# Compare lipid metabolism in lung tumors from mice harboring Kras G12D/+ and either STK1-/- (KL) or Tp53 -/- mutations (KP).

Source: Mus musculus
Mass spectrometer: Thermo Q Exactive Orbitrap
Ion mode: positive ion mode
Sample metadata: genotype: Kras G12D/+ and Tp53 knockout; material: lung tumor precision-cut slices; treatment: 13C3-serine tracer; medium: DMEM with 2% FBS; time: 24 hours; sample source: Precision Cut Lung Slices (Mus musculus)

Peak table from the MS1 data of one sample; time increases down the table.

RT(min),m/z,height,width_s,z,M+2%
16.37,1013.699,7.3e5,12,-,-
16.37,1007.865,5.9e5,19,-,-
16.38,963.783,5.6e5,28,-,-
16.39,923.709,1.9e6,14,1,28
16.39,947.710,1.0e6,11,-,-
16.39,819.780,9.0e5,18,-,-
16.40,926.720,2.0e6,16,-,-
16.40,950.719,1.6e6,12,-,-
16.40,853.707,7.0e5,14,-,-
16.40,858.695,5.5e5,10,-,-
16.41,684.613,2.0e6,12,1,14
16.41,589.516,1.6e6,7,1,-
16.41,611.597,9.6e5,7,1,-
16.41,941.804,9.4e5,6,-,-
16.41,855.775,9.0e5,13,1,-
16.41,966.694,5.5e5,13,1,-
16.42,593.586,6.6e5,7,1,-
16.42,874.726,3.7e6,13,1,21
16.42,563.539,2.3e6,43,1,-
16.42,852.704,1.3e6,17,-,-
16.42,857.782,1.1e6,13,-,-
16.42,939.683,8.0e5,14,-,-
16.42,518.369,7.0e5,155,-,-
16.42,935.824,6.4e5,17,-,-
16.42,854.772,6.2e5,12,-,-
16.43,951.723,1.0e6,12,1,-
16.43,852.765,7.2e5,11,-,-
16.43,909.839,6.9e5,21,-,-
16.43,712.602,6.3e5,25,1,-
16.43,948.713,6.0e5,10,1,-
16.44,849.694,1.1e6,15,1,27
16.46,846.745,4.0e6,16,-,-
16.48,602.522,2.3e6,12,1,-
16.48,862.749,1.5e6,10,-,-
16.48,934.821,1.3e6,24,-,-
16.48,809.733,1.0e6,13,1,-
16.48,851.762,9.9e5,13,-,-
16.48,1006.862,8.5e5,52,-,-
16.48,806.723,7.1e5,23,1,-
16.49,1471.038,4.7e6,11,1,48
